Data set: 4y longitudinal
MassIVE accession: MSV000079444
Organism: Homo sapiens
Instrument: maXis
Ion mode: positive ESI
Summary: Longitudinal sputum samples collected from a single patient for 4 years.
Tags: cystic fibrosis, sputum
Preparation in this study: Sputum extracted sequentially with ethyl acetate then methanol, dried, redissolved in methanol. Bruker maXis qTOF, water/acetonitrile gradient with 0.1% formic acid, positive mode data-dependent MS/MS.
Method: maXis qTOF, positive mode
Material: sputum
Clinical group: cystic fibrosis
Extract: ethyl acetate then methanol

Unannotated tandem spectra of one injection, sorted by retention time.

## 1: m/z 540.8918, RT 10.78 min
125.017 20
129.989 40
132.989 22
135.001 73
158.966 41
197.983 18
200.953 100
202.991 27
226.953 42
227.139 19
255.289 42
265.115 23
265.965 17
268.770 19
269.005 34
270.978 42
282.314 25
293.136 17
298.926 22
325.190 26
336.922 19
420.856 16
492.556 25
494.543 24
520.585 16
537.448 18
538.569 16
538.602 18

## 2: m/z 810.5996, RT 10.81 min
150.127 100
151.129 27
185.065 21
217.924 22
226.954 62
252.109 25
294.955 26
341.306 23
362.924 50
404.911 25
448.356 23
469.930 37
472.907 43
518.353 30
537.921 28
538.948 23
545.097 28
559.855 23
566.903 32
605.917 22
608.849 22
629.818 24
705.743 27
749.578 22
753.347 26
762.283 31
808.821 23
810.597 62

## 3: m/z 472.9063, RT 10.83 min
123.044 29
129.994 35
132.986 38
135.002 61
135.030 30
158.963 7
160.029 24
162.940 22
200.952 100
240.923 25
255.127 32
265.984 25
281.098 41
288.034 24
298.321 34
317.215 19
411.223 20
471.343 37
471.356 26
471.401 32

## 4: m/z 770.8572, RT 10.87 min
146.985 8
162.006 8
164.009 9
176.992 8
184.074 100
185.073 9
195.007 9
197.978 9
200.952 8
226.953 87
242.963 9
256.967 8
266.263 9
294.940 17
362.928 55
363.926 20
430.919 33
437.250 8
498.901 14
568.843 9
584.509 8
666.344 8
708.500 10
709.524 9
712.543 9
731.511 8
767.591 9
767.640 8

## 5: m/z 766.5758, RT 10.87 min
129.994 14
140.071 13
158.965 13
164.009 15
184.071 16
218.915 10
226.954 100
227.964 12
247.921 14
288.919 13
362.924 20
381.294 13
430.918 54
438.145 15
493.126 12
498.902 18
559.097 10
566.888 17
629.024 11
634.878 10
645.548 11
648.560 14
673.292 17
708.510 12
721.913 10
726.374 10
763.547 10
766.583 73

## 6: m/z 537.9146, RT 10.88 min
90.977 23
129.990 63
131.846 23
150.127 33
158.965 24
184.202 24
194.929 25
197.080 23
197.975 46
200.952 100
221.982 27
226.954 71
253.834 29
265.964 30
267.271 23
268.940 30
281.131 25
282.316 48
284.297 23
293.136 26
332.959 26
337.181 27
349.230 30
351.099 28
363.252 26
492.553 37
535.330 24
535.553 25

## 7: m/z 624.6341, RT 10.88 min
135.002 87
158.968 41
197.972 27
200.951 26
216.922 96
226.953 100
243.948 65
244.953 32
265.971 26
270.983 27
271.124 30
282.324 26
284.914 37
308.899 26
325.976 26
340.366 40
356.272 28
413.276 33
428.274 26
434.902 26
472.923 33
520.576 27
538.597 30
541.034 27
567.695 28
622.036 31
622.671 26
623.024 50

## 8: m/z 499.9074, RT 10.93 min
90.975 9
151.006 5
158.966 100
159.970 13
171.030 7
172.985 5
183.962 7
198.222 8
200.957 11
226.955 69
227.025 4
227.967 7
228.954 7
251.121 5
255.279 10
271.314 9
294.945 7
329.897 4
403.191 6
409.228 11
453.372 4
462.850 6
496.574 6
497.369 7
497.578 33
498.215 10
498.261 8
498.395 5

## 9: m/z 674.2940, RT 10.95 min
129.988 33
150.132 20
158.965 32
161.033 16
191.031 16
200.954 100
200.977 18
226.952 29
265.964 56
266.962 22
270.973 17
294.937 19
296.941 16
301.202 15
319.139 18
336.931 65
368.887 16
378.935 21
386.852 20
426.879 17
434.898 15
502.343 20
608.426 20
631.407 16
642.422 15
671.484 16
672.629 31
674.288 46

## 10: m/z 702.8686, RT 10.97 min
129.985 6
158.964 7
169.115 5
184.075 7
216.923 6
226.953 100
227.955 5
256.983 6
265.965 6
279.274 12
280.267 5
294.941 23
337.272 10
339.290 22
340.287 5
343.146 6
362.928 28
364.273 6
413.260 8
430.922 9
491.845 6
494.966 6
505.891 6
516.456 6
577.825 6
590.964 6
661.441 6
676.632 6

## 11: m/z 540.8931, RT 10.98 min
95.085 6
122.106 7
129.985 7
130.990 7
135.006 20
169.042 5
198.956 6
200.955 28
202.968 6
236.229 6
243.945 5
247.248 7
252.269 11
253.278 14
254.290 7
256.261 10
264.270 100
265.275 25
266.276 9
270.983 5
281.311 6
282.281 11
283.288 8
315.162 6
475.294 5
492.553 9
502.504 6
538.602 6

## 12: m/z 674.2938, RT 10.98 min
109.024 14
151.128 12
158.963 22
164.139 15
181.123 13
200.953 69
226.950 27
244.975 13
264.921 14
265.963 71
268.959 12
296.125 10
336.930 40
402.952 12
404.904 13
456.833 15
472.902 11
495.590 11
514.897 10
515.444 16
607.352 14
629.558 11
630.747 12
642.442 13
671.571 14
671.610 13
672.624 17
674.292 100

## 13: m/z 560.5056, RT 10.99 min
125.097 2
136.008 2
174.941 2
200.957 2
218.921 2
226.959 1
240.920 1
308.910 2
330.889 2
331.881 1
332.897 2
370.199 2
412.819 2
413.236 2
419.241 1
455.294 2
459.879 2
475.368 2
495.404 2
530.820 1
537.392 2
542.502 1
554.251 1
557.437 2
557.918 1
558.504 2
558.561 1
560.506 100

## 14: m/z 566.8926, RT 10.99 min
90.979 6
135.002 4
139.077 4
158.965 31
201.957 3
226.952 100
227.103 3
227.957 12
244.296 5
282.306 6
283.123 5
284.297 4
296.941 6
298.937 4
302.170 6
305.183 5
411.304 6
431.394 6
478.540 4
492.560 3
502.870 4
510.562 7
512.398 5
520.585 6
541.256 7
547.022 3
563.444 4
564.617 5

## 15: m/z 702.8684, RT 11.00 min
91.999 5
158.964 18
165.063 11
165.086 6
184.076 15
226.954 100
227.956 6
228.971 8
266.286 5
279.275 6
294.943 18
310.312 9
313.275 5
320.855 5
339.294 18
340.276 6
362.932 17
383.883 6
384.866 7
390.871 5
430.923 12
434.885 5
436.876 6
495.577 6
538.546 6
563.519 6
665.419 6
700.582 5

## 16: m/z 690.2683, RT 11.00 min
150.128 60
153.166 27
158.970 24
184.067 27
197.116 24
197.975 30
200.960 26
216.925 36
226.953 83
226.983 42
243.932 23
265.961 27
309.268 32
336.938 27
362.922 29
374.108 23
420.875 33
494.562 48
540.906 34
544.897 27
611.454 29
618.536 31
619.533 81
620.537 100
633.474 24
660.853 30
679.913 32
687.474 27

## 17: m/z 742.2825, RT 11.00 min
158.968 9
184.073 100
200.953 36
226.952 24
243.938 10
261.221 12
265.965 10
268.977 13
333.956 19
336.925 62
339.297 10
362.922 10
379.927 9
381.288 9
400.957 12
401.944 13
402.948 10
404.928 15
445.256 10
469.247 11
507.316 10
534.867 9
561.502 12
605.537 10
674.287 18
675.298 11
681.502 13
739.786 10

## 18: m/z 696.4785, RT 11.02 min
135.005 14
137.049 12
175.033 15
209.090 15
218.928 13
226.954 30
272.121 13
287.963 12
310.284 15
311.302 15
337.269 12
345.147 17
354.903 13
404.904 14
425.166 18
430.923 18
467.852 17
493.868 13
495.569 15
514.883 12
560.503 100
561.510 87
562.094 12
562.508 18
562.863 13
650.823 17
665.440 12
694.007 13

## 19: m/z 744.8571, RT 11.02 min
183.091 27
184.077 63
185.076 25
200.961 27
226.951 49
256.967 24
270.981 25
321.208 29
336.928 91
362.931 50
390.285 24
402.944 29
404.921 39
420.881 25
430.922 25
463.300 29
469.918 33
472.903 100
537.941 24
575.145 36
605.558 44
606.558 81
608.880 28
674.306 26
687.407 26
702.580 27
742.572 42
743.297 24

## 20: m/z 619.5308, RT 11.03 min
103.014 7
226.953 7
239.970 6
241.279 8
242.932 7
247.172 8
254.291 9
266.969 7
270.981 16
282.315 8
282.969 7
289.139 10
298.928 7
300.912 7
310.929 9
315.155 8
328.850 7
378.323 7
379.923 7
401.926 7
459.312 8
464.526 8
553.310 8
560.505 7
584.384 11
617.324 7
617.421 7
619.529 100

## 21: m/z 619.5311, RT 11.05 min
145.025 7
158.965 9
197.978 8
200.953 8
226.959 13
230.931 8
244.978 10
265.968 11
271.911 9
279.146 9
282.314 11
298.919 10
303.153 8
307.290 7
362.948 7
372.174 8
391.851 8
438.896 8
485.269 8
557.508 7
571.980 7
576.401 8
584.379 10
595.395 9
609.792 8
617.141 12
617.389 7
619.531 100

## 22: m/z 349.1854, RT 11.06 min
167.002 12
174.126 20
289.160 17
305.229 14
318.169 12
328.103 19
347.247 11
349.183 100

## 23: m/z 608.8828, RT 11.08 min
148.066 12
158.965 14
197.976 17
200.952 81
205.117 15
221.088 16
226.952 38
265.966 64
266.972 15
270.973 28
271.990 13
277.181 16
336.931 100
337.134 13
338.927 16
355.076 15
404.915 58
405.938 15
407.968 17
473.036 12
489.412 14
524.051 12
541.340 15
542.966 13
546.825 12
565.572 15
576.386 16
606.606 16

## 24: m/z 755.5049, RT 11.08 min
143.048 11
158.964 28
164.006 12
183.092 12
183.218 12
200.954 11
226.952 18
229.090 9
293.007 12
298.909 9
336.922 11
339.289 10
363.286 11
377.228 13
423.285 11
424.883 10
484.335 10
535.590 10
570.895 14
619.532 100
620.533 24
621.531 10
647.542 12
697.504 10
709.528 11
711.406 11
711.560 10
712.366 10

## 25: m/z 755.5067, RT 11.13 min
135.111 9
158.966 49
167.182 10
183.091 9
184.070 10
216.922 10
226.955 17
242.932 10
313.277 9
325.344 10
364.303 9
366.894 10
437.192 10
472.897 9
494.570 18
509.223 10
553.273 10
615.543 11
615.590 11
619.403 11
619.531 100
620.532 39
621.533 13
710.372 9
711.395 8
712.386 13
741.183 9
752.597 14

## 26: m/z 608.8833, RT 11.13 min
129.985 11
135.003 19
158.966 23
162.943 11
176.069 11
198.993 10
199.982 14
200.954 100
203.003 12
210.095 14
226.951 28
242.929 10
265.968 25
270.974 18
276.936 10
277.177 9
284.126 13
291.228 12
336.931 26
340.203 9
341.081 10
380.420 11
413.272 10
419.001 10
463.188 10
468.222 9
473.408 13
605.421 9

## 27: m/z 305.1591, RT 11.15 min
91.055 41
97.100 19
184.105 32
212.243 32
213.249 26
264.241 34
290.176 37
291.173 22
303.160 30
305.156 100

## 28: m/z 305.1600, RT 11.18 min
136.112 36
161.002 4
212.243 94
213.242 58
262.149 53
277.194 35
290.169 22
305.159 100

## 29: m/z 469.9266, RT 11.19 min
129.988 100
132.990 28
158.962 38
191.072 27
192.069 23
197.976 46
200.948 24
226.947 26
227.952 25
242.281 29
252.172 29
267.720 12
267.893 12
270.188 17
332.142 29
387.185 24
411.167 17
425.318 18
455.290 18
468.192 7
468.304 29

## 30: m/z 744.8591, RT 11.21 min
120.963 20
129.985 16
135.000 19
159.966 16
164.006 21
183.091 20
184.074 100
200.953 32
206.105 17
226.951 25
265.967 29
270.977 29
293.978 19
336.882 16
336.925 73
340.155 16
357.103 18
362.927 32
404.905 40
444.924 23
446.306 18
472.904 15
473.915 21
482.349 22
566.889 30
605.553 59
606.565 19
702.865 17

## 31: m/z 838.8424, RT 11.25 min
132.984 14
150.127 15
172.112 12
173.079 100
174.081 12
174.123 15
175.124 27
177.134 14
179.069 12
180.079 12
183.218 13
226.952 64
227.955 34
294.944 23
362.929 72
363.930 13
401.950 13
430.917 85
431.916 14
451.874 13
453.292 15
498.915 38
523.185 13
540.849 13
566.901 14
694.852 14
701.420 15
806.609 13

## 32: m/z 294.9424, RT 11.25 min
91.982 46
134.003 10
158.963 100
160.183 14
175.129 39
256.072 42

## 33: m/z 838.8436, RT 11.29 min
133.080 7
146.978 6
158.966 13
172.115 6
173.080 14
175.101 10
175.123 9
177.148 8
184.070 7
207.060 7
226.953 100
228.957 8
265.955 8
294.945 16
295.946 6
311.154 7
362.929 45
363.933 11
375.954 6
430.914 44
498.907 11
533.496 6
566.899 13
586.512 7
686.421 9
701.246 6
779.557 6
837.081 6

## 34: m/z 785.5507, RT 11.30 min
122.097 100
123.093 22
124.087 34
135.004 18
183.092 22
184.072 53
226.951 58
243.948 22
270.970 18
291.200 19
333.951 22
336.934 33
362.928 25
378.921 28
389.306 24
390.320 19
398.879 20
399.312 24
443.934 18
455.286 20
534.856 26
603.552 19
605.759 18
608.790 18
647.562 26
663.465 31
663.639 20
664.450 28

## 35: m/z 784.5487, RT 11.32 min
94.055 25
122.097 100
137.066 26
150.123 25
183.094 36
184.070 64
200.952 21
226.953 36
239.967 27
242.934 30
243.949 23
270.983 31
294.952 25
306.283 23
311.147 22
378.164 23
378.906 30
380.882 26
389.301 22
390.311 25
430.912 23
442.886 22
447.903 36
466.866 24
536.857 23
607.399 35
687.459 26
724.514 28

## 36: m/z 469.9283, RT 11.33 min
116.053 41
129.987 100
130.979 20
158.965 64
173.121 43
189.137 45
193.094 28
198.977 26
200.953 25
221.971 19
226.954 32
268.969 32
269.132 40
290.888 33
310.905 37
318.013 14
354.895 41
399.221 20
432.411 31

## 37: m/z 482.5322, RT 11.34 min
158.961 8
162.940 7
162.965 12
173.077 9
221.114 7
230.931 5
254.292 15
255.287 7
256.298 7
258.283 7
282.317 14
283.328 9
284.313 9
286.324 11
300.912 10
309.167 12
330.885 10
347.050 8
360.949 5
413.292 9
438.458 11
451.269 7
464.529 17
465.532 7
480.231 9
480.305 8
480.552 9
482.533 100

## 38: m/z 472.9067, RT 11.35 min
116.053 35
129.954 34
129.988 23
135.002 100
136.005 26
158.966 22
197.972 23
200.955 76
202.994 23
203.025 23
204.039 28
226.953 18
266.143 19
270.977 14
271.118 24
295.146 19
327.865 19
330.871 17
333.119 17
347.978 11
398.160 23
417.271 24
434.076 18
469.265 19
470.385 19
471.276 17
471.331 43
471.375 31

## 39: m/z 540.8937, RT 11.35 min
128.143 17
129.986 39
130.997 20
132.985 31
135.002 22
158.965 34
200.953 100
202.965 14
207.106 14
226.953 59
254.292 15
265.975 16
271.055 19
279.169 16
282.330 14
283.277 19
284.296 30
296.341 18
315.151 16
332.890 17
353.165 13
471.423 14
492.556 13
522.536 19
523.542 17
538.412 17
538.560 14
538.602 19

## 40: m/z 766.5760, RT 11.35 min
102.127 16
146.973 16
158.964 42
164.009 43
164.813 15
184.074 56
218.924 16
226.953 100
238.108 16
265.971 17
294.948 27
312.046 20
362.928 69
387.298 19
410.501 19
430.914 53
556.855 15
574.348 17
605.538 22
627.842 15
628.515 16
707.498 40
708.496 16
710.525 28
711.481 16
711.550 17
726.529 17
766.579 62

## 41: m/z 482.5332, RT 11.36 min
108.080 10
140.963 9
142.960 8
161.020 7
162.937 10
170.188 7
192.075 5
213.970 6
226.253 12
226.950 6
230.245 8
240.272 9
242.287 8
254.287 7
255.284 8
258.286 15
268.300 10
282.324 6
283.053 8
296.334 9
349.196 7
393.369 6
438.466 6
449.756 11
464.526 7
465.513 7
480.249 9
482.537 100

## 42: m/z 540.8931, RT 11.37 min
109.100 17
129.987 14
135.003 25
158.963 14
174.951 14
198.960 19
200.954 100
202.985 14
210.058 12
257.264 13
266.286 22
267.297 12
270.984 15
282.277 16
282.306 13
284.301 35
292.891 12
341.169 14
354.865 15
374.851 18
487.819 14
492.553 17
494.545 12
521.539 13
522.444 13
522.532 30
526.121 13
538.594 13

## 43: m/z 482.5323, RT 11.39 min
122.097 8
140.956 7
158.966 6
193.080 9
208.943 8
214.258 7
215.267 6
226.947 7
228.286 8
230.239 6
232.928 9
254.285 11
255.289 6
258.273 6
260.868 5
281.084 8
282.319 15
283.311 8
286.314 6
324.358 9
325.369 6
363.195 5
371.798 7
381.434 8
464.525 10
466.553 8
480.547 8
482.530 100

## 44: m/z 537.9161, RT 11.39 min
109.105 36
129.988 83
158.968 31
197.976 57
200.953 100
226.953 60
227.955 29
239.960 23
254.280 34
255.123 38
256.265 24
265.965 34
266.285 26
269.129 34
284.297 40
303.194 29
332.948 27
366.906 26
370.215 27
439.459 30
492.564 28
505.538 31
519.600 30
522.525 43
523.540 27
535.407 35
535.571 24
536.336 25

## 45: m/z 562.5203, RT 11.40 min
135.111 14
155.073 11
158.965 22
165.083 8
200.963 8
214.999 11
224.946 12
226.948 28
253.156 16
281.285 10
285.927 8
288.929 10
309.174 8
319.149 10
331.890 11
332.886 9
355.153 16
398.871 14
507.854 10
519.264 10
558.845 13
559.375 13
559.432 9
559.523 21
560.368 18
560.401 8
560.520 9
562.518 100

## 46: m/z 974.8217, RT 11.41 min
158.965 15
226.951 16
239.058 16
259.924 18
294.953 15
311.165 15
362.929 47
430.916 100
431.920 15
432.920 22
465.217 14
469.933 17
498.906 52
566.901 24
598.827 15
600.812 14
619.542 16
634.881 18
636.268 16
686.457 16
702.871 21
744.845 14
748.882 16
768.568 25
768.601 18
771.835 17
794.615 15
900.250 17

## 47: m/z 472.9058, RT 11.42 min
124.926 19
134.019 20
135.002 53
152.121 11
156.143 13
158.963 19
174.954 15
200.955 100
202.960 24
214.145 18
226.954 24
263.795 6
265.958 24
270.980 24
274.207 15
330.891 23
339.150 19
405.268 16
417.259 15
417.369 22
469.105 6
470.265 23
470.395 16
471.337 25

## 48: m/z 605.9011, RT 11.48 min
124.044 25
129.988 41
132.989 37
158.966 96
197.973 92
198.973 25
200.952 100
201.954 22
226.953 67
265.964 95
266.960 25
268.943 40
283.117 23
284.119 26
284.300 21
287.949 25
296.955 20
319.181 19
336.926 35
362.922 22
363.935 22
454.505 23
471.859 25
505.216 22
516.429 25
534.844 20
563.515 23
603.401 33

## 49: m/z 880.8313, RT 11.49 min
200.954 28
226.953 96
227.960 23
265.967 33
270.111 36
303.118 27
336.930 26
381.282 23
395.112 26
401.938 48
404.918 100
417.938 29
430.917 53
469.923 21
472.907 26
482.292 21
485.076 22
514.906 23
540.888 28
542.936 31
566.892 42
601.427 26
608.881 36
614.830 23
732.744 22
787.009 24
828.792 28
877.666 28

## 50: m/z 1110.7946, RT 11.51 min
226.952 37
270.987 48
336.918 45
362.934 44
409.127 35
475.138 39
498.897 34
512.930 44
566.879 59
566.911 68
619.551 40
634.879 52
638.866 35
679.607 40
702.869 73
744.899 43
770.854 100
771.860 38
772.855 42
781.620 42
797.355 37
828.833 37
836.925 41
838.861 98
873.797 38
906.804 41
906.866 34
957.766 35

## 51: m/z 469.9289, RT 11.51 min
107.009 25
129.989 61
158.965 61
172.130 29
175.953 26
197.978 43
198.996 30
200.952 100
221.974 20
226.249 30
226.947 54
265.959 27
296.985 39
311.147 32
340.074 29
347.154 15
348.899 20
357.136 20
370.245 33
409.305 26
437.225 26
467.284 41
467.494 12
467.537 30
468.136 11
